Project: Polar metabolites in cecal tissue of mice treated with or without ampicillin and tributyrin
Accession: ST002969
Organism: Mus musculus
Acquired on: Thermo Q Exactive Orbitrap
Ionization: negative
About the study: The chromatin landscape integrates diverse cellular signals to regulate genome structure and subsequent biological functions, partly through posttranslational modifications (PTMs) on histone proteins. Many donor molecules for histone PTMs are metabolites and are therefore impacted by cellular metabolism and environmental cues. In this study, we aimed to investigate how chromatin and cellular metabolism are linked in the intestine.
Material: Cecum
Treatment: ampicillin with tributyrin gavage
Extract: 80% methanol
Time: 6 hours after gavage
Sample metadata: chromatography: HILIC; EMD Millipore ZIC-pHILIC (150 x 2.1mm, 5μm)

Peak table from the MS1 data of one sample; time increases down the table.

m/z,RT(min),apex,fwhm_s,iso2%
125.900,14.63,4.5e4,11,-
369.084,14.63,3.6e4,15,-
221.047,14.66,1.9e5,17,-
68.014,14.66,7.8e4,11,-
132.057,14.66,7.1e4,7,-
66.010,14.66,6.3e4,6,-
220.051,14.66,5.2e4,13,-
387.078,14.66,5.1e4,15,-
121.052,14.66,4.9e4,6,-
91.030,14.66,4.3e4,7,-
503.069,14.66,3.4e5,11,5
466.101,14.66,2.4e5,13,6
545.153,14.66,2.2e5,13,-
502.073,14.66,1.6e5,13,-
556.165,14.66,1.2e5,17,-
547.170,14.66,7.9e4,13,-
858.161,14.66,7.1e4,13,12
465.104,14.66,6.0e4,13,-
730.090,14.66,5.5e4,15,-
566.050,14.66,4.8e4,15,-
544.155,14.66,4.7e4,13,-
509.094,14.66,4.6e4,17,-
511.055,14.66,4.6e4,11,15
467.060,14.66,3.7e4,15,-
308.079,14.69,1.1e5,13,-
391.109,14.69,6.9e4,11,-
688.099,14.70,6.2e4,17,-
519.157,14.70,4.1e4,21,-
477.114,14.70,3.8e4,19,-
755.111,14.70,3.8e4,11,-
398.099,14.72,2.6e5,13,-
240.045,14.72,1.9e5,15,-
395.064,14.72,1.6e5,15,-
235.022,14.72,8.3e4,13,-
413.074,14.72,8.1e4,15,-
394.067,14.72,4.6e4,15,-
239.049,14.72,4.3e4,15,-
158.046,14.72,3.9e4,19,-
125.900,14.72,3.7e4,9,-
542.114,14.73,2.1e5,11,-
497.143,14.73,1.6e5,15,9
550.100,14.73,1.5e5,13,6
508.155,14.73,1.2e5,15,-
619.190,14.73,1.2e5,13,8
496.147,14.73,4.0e4,15,-
78.959,14.75,1.2e5,13,-
718.218,14.76,2.0e5,17,8
630.202,14.76,1.1e5,13,-
538.083,14.76,7.5e4,15,-
583.094,14.76,6.4e4,15,-
563.183,14.76,4.9e4,19,-
569.098,14.76,4.0e4,15,-
688.172,14.76,3.9e4,13,-
837.198,14.76,3.7e4,13,-
293.099,14.78,1.8e5,19,-
173.045,14.78,1.6e5,17,-
72.009,14.78,9.2e4,20,-
112.017,14.78,4.7e4,22,-
303.062,14.78,4.4e4,13,-
483.043,14.79,1.1e5,23,5
471.070,14.79,9.3e4,19,-
640.163,14.79,7.1e4,13,-
482.047,14.79,5.4e4,24,-
686.142,14.79,4.4e4,15,-
441.142,14.79,3.9e4,15,-
371.083,14.81,3.1e5,26,-
378.073,14.81,2.9e5,23,-
107.036,14.81,2.3e5,9,-
109.041,14.81,2.0e5,311,-
382.550,14.81,1.6e5,15,-
189.004,14.81,1.6e5,40,-
390.081,14.81,9.6e4,13,-
132.057,14.81,8.6e4,9,-
110.036,14.81,7.6e4,28,-
365.036,14.81,6.0e4,17,-
138.023,14.81,5.8e4,13,-
92.026,14.81,5.2e4,11,-
203.067,14.81,5.0e4,36,-
90.010,14.81,4.8e4,38,-
121.052,14.81,4.6e4,7,-
120.057,14.81,4.5e4,7,-
148.052,14.81,4.4e4,7,-
86.025,14.81,4.2e4,108,-
122.036,14.81,3.9e4,7,-
114.936,14.81,3.9e4,30,-
133.051,14.81,3.8e4,15,-
850.226,14.82,1.5e5,11,10
838.135,14.82,1.0e5,11,7
762.209,14.82,4.7e4,11,-
249.055,14.84,4.0e4,11,-
220.018,14.84,3.8e4,23,-
530.074,14.85,5.5e4,11,-
544.070,14.85,4.3e4,11,-
563.087,14.85,4.1e4,15,-
59.014,14.87,3.3e5,6,-
102.020,14.87,1.5e5,23,-
385.062,14.87,1.3e5,23,-
393.048,14.87,9.4e4,17,-
374.041,14.87,7.7e4,19,-
241.012,14.87,4.5e4,13,-
175.101,14.87,4.4e4,19,-
236.041,14.87,4.3e4,15,-
112.999,14.87,3.6e4,66,-
521.133,14.88,1.9e5,11,-
679.194,14.88,6.3e4,11,-
543.116,14.88,5.6e4,19,11
71.014,14.91,3.7e5,24,-
84.009,14.91,3.3e5,146,-
351.057,14.91,2.7e5,13,-
375.038,14.91,2.7e5,19,12
367.052,14.91,2.3e5,21,-
83.014,14.91,1.4e5,49,-
174.950,14.91,5.3e4,13,-
451.089,14.91,1.1e5,36,-
675.122,14.91,9.0e4,11,6
443.105,14.91,8.3e4,21,12
529.119,14.91,5.9e4,11,-
543.062,14.91,3.7e4,22,-
112.988,14.94,3.4e5,19,-
103.040,14.94,3.1e5,8,-
190.036,14.94,2.8e5,23,-
200.025,14.94,1.7e5,15,-
389.073,14.94,9.5e4,13,-
342.087,14.94,6.2e4,23,-
278.002,14.94,4.9e4,11,-
229.016,14.94,4.3e4,13,-
573.091,14.94,1.4e5,15,6
463.017,14.94,9.6e4,15,6
504.092,14.94,5.6e4,11,-
462.021,14.94,5.4e4,11,-
278.998,14.97,1.8e5,17,-
377.053,14.97,4.9e4,19,-
391.033,14.97,4.5e4,19,-
78.959,14.97,4.4e4,8,-
135.051,14.97,3.6e4,60,-
490.094,14.98,2.3e5,11,4
489.099,14.98,5.0e4,11,-
482.108,14.98,4.3e4,15,-
272.089,15.00,1.5e5,15,-
288.065,15.00,1.1e5,27,-
68.014,15.00,6.9e4,8,-
125.900,15.00,4.6e4,12,-
651.117,15.01,1.9e5,13,-
657.126,15.01,5.0e4,13,11
673.099,15.01,4.5e4,13,-
74.025,15.03,1.0e5,12,-
307.114,15.03,3.8e4,13,-
481.101,15.04,6.8e4,21,-
510.121,15.04,5.6e4,17,-
193.035,15.07,2.8e5,27,-
328.058,15.07,6.7e4,23,-
810.246,15.07,1.5e5,19,12
239.077,15.10,1.3e5,21,-
191.056,15.10,7.2e4,21,-
324.094,15.10,5.9e4,17,-
431.091,15.10,5.9e4,29,-
796.227,15.10,1.8e5,12,14
443.122,15.10,5.6e4,13,-
550.128,15.10,4.2e4,15,-
832.229,15.10,3.8e4,21,13
818.207,15.10,3.6e4,12,-
399.095,15.13,2.0e5,13,-
122.025,15.13,1.6e5,117,-
398.099,15.13,6.6e4,10,-
615.126,15.14,8.4e4,15,10
489.143,15.14,7.8e4,13,-
440.109,15.14,6.1e4,11,-
672.174,15.14,3.8e4,11,-
259.057,15.16,6.2e4,11,-
601.130,15.17,2.5e5,15,9
441.106,15.17,2.5e5,11,-
471.116,15.17,1.7e5,11,-
776.211,15.17,8.5e4,11,13
498.104,15.17,7.8e4,17,-
600.134,15.17,6.3e4,15,-
470.119,15.17,4.0e4,13,-
631.101,15.17,3.8e4,13,17
790.230,15.20,1.6e5,28,-
544.157,15.20,1.1e5,13,-
573.128,15.20,8.5e4,13,21
446.075,15.20,4.5e4,11,-
116.035,15.22,1.1e5,85,-
173.045,15.22,9.7e4,19,-
229.067,15.22,8.1e4,17,-
294.993,15.22,4.1e4,25,-
466.101,15.23,2.7e5,11,5
469.126,15.23,9.1e4,13,-
465.105,15.23,7.2e4,11,-
511.147,15.23,5.1e4,11,-
577.127,15.23,5.0e4,15,-
454.086,15.23,4.1e4,23,-
569.141,15.23,4.0e4,13,-
341.109,15.26,3.3e5,17,-
218.067,15.26,1.8e5,17,-
275.088,15.26,7.4e4,11,-
387.114,15.26,6.8e4,25,-
194.997,15.26,6.7e4,21,-
337.078,15.26,6.2e4,21,-
139.004,15.26,5.5e4,8,-
258.038,15.26,5.1e4,8,-
329.112,15.26,4.8e4,11,-
266.088,15.26,4.4e4,15,-
127.040,15.26,4.0e4,15,-
508.112,15.26,1.7e5,11,-
512.143,15.26,1.6e5,10,-
525.125,15.26,8.8e4,21,-
587.164,15.26,8.6e4,17,-
612.160,15.26,5.0e4,13,-
471.070,15.26,4.5e4,11,-
507.115,15.26,4.2e4,10,-
231.062,15.29,3.0e5,13,-
158.046,15.29,2.8e5,13,-
96.046,15.29,2.2e5,13,-
59.014,15.29,1.9e5,10,-
202.036,15.29,1.8e5,13,-
308.099,15.29,1.8e5,26,-
236.023,15.29,1.5e5,15,-
105.019,15.29,1.1e5,72,-
142.015,15.29,6.6e4,13,-
196.000,15.29,6.3e4,30,-
219.051,15.29,5.1e4,13,-
338.073,15.29,4.8e4,19,-
67.019,15.29,4.3e4,11,-
100.041,15.29,3.6e4,111,-
541.122,15.29,1.1e5,15,-
554.155,15.29,1.1e5,15,-
462.070,15.29,1.0e5,13,-
604.174,15.29,9.7e4,13,-
453.102,15.29,8.5e4,15,109
440.103,15.29,7.5e4,8,-
463.138,15.29,6.7e4,10,-
526.121,15.29,5.1e4,13,-
559.133,15.29,5.0e4,23,-
442.106,15.29,4.2e4,21,-
533.136,15.29,4.1e4,24,-
671.229,15.29,3.6e4,15,-
103.040,15.32,3.3e5,146,-
147.043,15.32,2.3e5,15,-
73.000,15.32,2.3e5,17,-
107.036,15.32,1.5e5,6,-
73.029,15.32,1.1e5,27,-
225.007,15.32,8.8e4,23,-
74.025,15.32,8.7e4,13,-
99.045,15.32,6.8e4,10,-
92.026,15.32,6.4e4,8,-
247.093,15.32,6.0e4,13,-
170.997,15.32,5.4e4,26,-
132.057,15.32,4.7e4,6,-
136.052,15.32,4.5e4,10,-
82.030,15.32,3.7e4,11,-
509.040,15.33,8.7e4,13,7
496.147,15.33,6.6e4,13,-
466.124,15.33,5.6e4,15,-
334.126,15.35,7.4e4,15,-
304.115,15.35,6.9e4,23,-
170.046,15.35,6.5e4,17,-
144.067,15.35,5.3e4,83,-
144.007,15.35,3.9e4,21,-
450.106,15.36,5.2e4,13,-
510.144,15.36,3.9e4,17,-
261.073,15.38,3.4e5,11,-
315.081,15.38,2.8e5,15,-
131.035,15.38,1.4e5,28,-
119.035,15.38,1.3e5,96,-
192.023,15.38,1.2e5,79,-
145.051,15.38,1.0e5,17,-
146.103,15.38,1.0e5,17,-
331.055,15.38,7.7e4,15,-
203.067,15.38,5.6e4,11,-
185.057,15.38,5.6e4,15,-
168.028,15.38,4.4e4,23,-
125.900,15.38,4.3e4,9,-
99.009,15.42,3.0e5,40,-
379.069,15.42,1.8e5,13,-
383.100,15.42,1.4e5,15,-
130.023,15.42,1.1e5,47,-
397.079,15.42,9.9e4,17,-
283.030,15.42,6.7e4,17,-
185.007,15.42,6.5e4,22,-
214.033,15.42,6.3e4,23,-
143.035,15.42,4.7e4,116,-
378.073,15.42,4.7e4,11,-
246.008,15.42,3.9e4,11,-
555.155,15.42,9.5e4,11,16
57.034,15.45,3.3e5,47,-
367.105,15.45,2.4e5,11,-
204.051,15.45,2.3e5,15,-
359.062,15.45,1.7e5,19,-
303.018,15.45,1.5e5,11,-
241.047,15.45,8.3e4,13,-
245.034,15.45,7.6e4,15,-
366.109,15.45,7.5e4,9,-
205.052,15.45,6.4e4,17,-
272.054,15.45,4.8e4,9,-
395.100,15.45,4.4e4,11,-
343.091,15.45,4.2e4,11,-
181.014,15.45,3.9e4,17,-
61.008,15.45,3.6e4,51,-
672.198,15.45,2.5e5,11,7
468.130,15.45,2.3e5,17,-
766.227,15.45,2.2e5,13,-
525.035,15.45,1.4e5,19,-
547.112,15.45,1.3e5,15,-
688.171,15.45,9.6e4,11,12
624.146,15.45,8.8e4,19,-
833.282,15.45,6.8e4,11,11
791.234,15.45,5.8e4,13,-
463.036,15.45,4.7e4,24,-
455.121,15.45,4.2e4,15,-
857.205,15.45,3.8e4,9,-
59.014,15.48,1.9e5,13,-
425.111,15.48,5.3e4,15,-
190.036,15.48,3.7e4,24,-
691.212,15.48,3.0e5,13,-
690.215,15.48,9.8e4,13,-
707.207,15.48,6.9e4,17,-
605.174,15.48,4.9e4,13,-
515.143,15.48,4.5e4,22,-
848.201,15.48,3.6e4,15,-
215.033,15.51,7.7e4,11,-
264.072,15.51,6.4e4,17,-
146.961,15.51,5.3e4,89,-
278.034,15.51,4.3e4,15,-
235.003,15.51,4.2e4,68,-
810.247,15.51,1.3e5,17,-
703.175,15.51,1.0e5,18,-
664.231,15.51,1.0e5,11,7
832.229,15.51,9.1e4,18,-
771.242,15.51,8.8e4,13,10
699.221,15.51,7.7e4,15,-
633.129,15.51,7.0e4,18,-
441.106,15.51,6.3e4,20,-
721.186,15.51,5.6e4,18,-
474.146,15.51,4.7e4,15,-
784.273,15.51,4.3e4,13,-
566.158,15.51,3.9e4,17,-
812.272,15.51,3.6e4,11,-
200.056,15.54,1.2e5,17,-
243.099,15.54,3.7e4,17,-
125.900,15.54,3.7e4,9,-
529.158,15.54,2.9e5,22,6
713.200,15.54,2.7e5,17,-
526.171,15.54,1.6e5,17,-
617.155,15.54,1.2e5,17,7
539.139,15.54,9.2e4,15,30
528.161,15.54,8.5e4,22,-
768.239,15.54,4.5e4,15,-
115.004,15.57,3.2e5,18,-
142.051,15.57,6.8e4,137,-
382.102,15.57,4.7e4,26,-
641.210,15.57,2.0e5,13,-
601.140,15.57,1.0e5,18,-
749.217,15.57,8.2e4,17,-
607.136,15.57,7.4e4,17,-
571.151,15.57,4.7e4,17,52
317.055,15.60,1.5e5,15,-
327.093,15.60,7.4e4,17,-
189.040,15.60,5.9e4,30,-
658.182,15.60,1.7e5,15,9
777.177,15.60,1.5e5,13,12
592.156,15.60,8.7e4,19,8
557.080,15.60,8.6e4,20,-
714.203,15.60,7.3e4,17,-
674.155,15.60,6.7e4,15,-
605.194,15.60,5.7e4,13,-
804.218,15.60,4.7e4,13,-
821.227,15.60,4.2e4,13,-
807.190,15.60,3.9e4,11,-
831.263,15.60,3.7e4,13,-
130.051,15.63,2.4e5,26,-
287.050,15.63,1.2e5,13,-
133.027,15.63,6.3e4,17,-
290.099,15.63,5.3e4,17,-
294.083,15.63,4.4e4,19,-
563.183,15.63,3.0e5,19,-
487.100,15.63,2.3e5,15,-
678.211,15.63,1.5e5,11,9
517.177,15.63,1.4e5,19,6
620.138,15.63,9.6e4,13,-
829.175,15.63,4.0e4,11,-
114.020,15.66,2.2e5,17,-
73.000,15.66,1.2e5,7,-
300.049,15.66,7.2e4,28,-
777.209,15.67,9.8e4,13,9
709.205,15.67,4.2e4,17,-
148.033,15.69,1.5e5,45,-
273.038,15.69,1.3e5,15,-
193.050,15.69,1.1e5,19,-
226.035,15.69,8.0e4,15,-
217.036,15.69,7.2e4,15,-
156.030,15.69,5.0e4,15,-
200.018,15.69,4.3e4,17,-
112.017,15.69,3.8e4,40,-
455.152,15.73,5.2e4,19,-
177.040,15.75,9.7e4,45,-
72.999,15.75,9.2e4,8,-
304.044,15.75,7.2e4,11,-
455.085,15.76,1.1e5,38,-
452.135,15.76,7.4e4,15,-
274.104,15.79,9.5e4,13,-
